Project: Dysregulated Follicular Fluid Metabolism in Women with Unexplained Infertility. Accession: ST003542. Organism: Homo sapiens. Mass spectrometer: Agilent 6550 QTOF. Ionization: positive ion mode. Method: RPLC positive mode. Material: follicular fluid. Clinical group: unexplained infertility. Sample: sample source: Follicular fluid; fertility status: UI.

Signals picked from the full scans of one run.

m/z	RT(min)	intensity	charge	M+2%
963.629	8.53	1.5e4	1	-
997.612	8.53	1.3e4	1	-
532.376	8.53	8.0e3	-	-
556.433	8.53	8.0e3	-	-
483.243	8.53	7.9e3	-	-
227.197	8.53	7.3e3	-	-
487.318	8.53	5.1e3	-	-
486.369	8.53	4.9e3	-	-
507.242	8.53	3.6e3	-	-
510.392	8.53	3.5e3	-	-
563.306	8.53	2.7e3	-	-
539.308	8.57	1.5e4	2	-
590.312	8.57	9.4e3	1	-
291.643	8.57	9.3e3	2	-
886.546	8.57	8.7e3	-	-
973.614	8.57	8.4e3	-	-
551.308	8.57	8.2e3	2	-
576.402	8.57	7.5e3	-	-
798.969	8.57	6.9e3	2	-
577.389	8.57	5.6e3	-	-
487.354	8.57	4.3e3	-	-
466.403	8.57	4.2e3	-	-
811.471	8.57	4.0e3	-	-
473.338	8.57	4.0e3	-	-
519.818	8.57	2.5e3	-	-
616.454	8.61	1.6e4	1	-
526.388	8.61	1.4e4	1	-
786.969	8.61	9.3e3	2	-
448.337	8.61	4.2e3	-	-
438.371	8.61	3.0e3	-	-
374.356	8.61	2.4e3	-	-
304.295	8.69	1.2e4	1	-
774.969	8.69	9.0e3	2	-
660.479	8.69	8.3e3	1	-
124.998	8.69	4.2e3	-	-
554.418	8.69	4.2e3	-	-
510.428	8.69	3.7e3	-	-
621.422	8.69	3.2e3	-	-
517.364	8.69	2.3e3	-	-
766.978	8.69	1.8e3	-	-
604.433	8.69	1.6e3	-	-
570.413	8.75	1.6e4	1	-
267.643	8.75	1.4e4	2	-
296.664	8.75	7.7e3	2	-
620.428	8.75	6.7e3	-	-
507.319	8.75	6.6e3	-	-
949.613	8.75	6.3e3	1	-
664.453	8.75	4.8e3	1	-
919.662	8.75	4.0e3	1	-
575.369	8.75	3.7e3	-	-
288.675	8.75	2.7e3	2	-
974.611	8.79	4.6e3	-	-
704.504	8.79	3.4e3	-	-
762.970	8.88	1.6e4	1	-
614.440	8.88	1.3e4	1	-
599.434	8.88	3.8e3	-	-
619.395	8.88	2.8e3	-	-
770.956	8.88	2.7e3	-	-
590.418	8.95	1.5e4	1	-
480.301	8.95	1.4e4	-	-
658.465	8.95	9.2e3	1	-
269.222	8.95	8.2e3	1	-
895.662	8.95	7.4e3	1	-
526.423	8.95	6.9e3	1	-
600.458	8.95	5.9e3	1	-
708.479	8.95	3.6e3	1	-
618.450	8.95	3.1e3	-	-
595.373	8.95	2.8e3	-	-
662.475	8.95	2.7e3	-	-
171.135	8.95	2.2e3	-	-
748.531	8.95	1.6e3	-	-
634.443	9.01	1.7e4	1	-
639.400	9.01	2.6e3	-	-
752.504	9.01	2.4e3	-	-
356.347	9.07	6.7e3	1	-
702.490	9.07	6.0e3	1	-
644.485	9.07	3.9e3	1	-
683.425	9.07	2.6e3	-	-
613.410	9.07	1.7e3	-	-
763.472	9.15	1.3e4	1	-
921.677	9.15	6.5e3	1	-
438.292	9.15	5.7e3	1	-
746.516	9.15	4.2e3	1	-
706.500	9.15	3.0e3	-	-
755.980	9.15	2.2e3	2	-
648.457	9.15	1.5e3	-	-
570.448	9.20	7.7e3	1	-
507.819	9.20	3.5e3	-	-
505.260	9.20	3.2e3	-	-
562.355	9.20	3.1e3	-	-
727.451	9.20	2.8e3	-	-
754.980	9.20	2.5e3	-	-
750.525	9.20	2.4e3	-	-
788.476	9.20	2.2e3	-	-
284.326	9.20	2.2e3	-	-
796.530	9.20	1.9e3	-	-
783.967	9.20	1.3e3	-	-
313.269	9.27	1.2e4	-	-
775.977	9.27	9.8e3	2	-
305.243	9.27	5.7e3	-	-
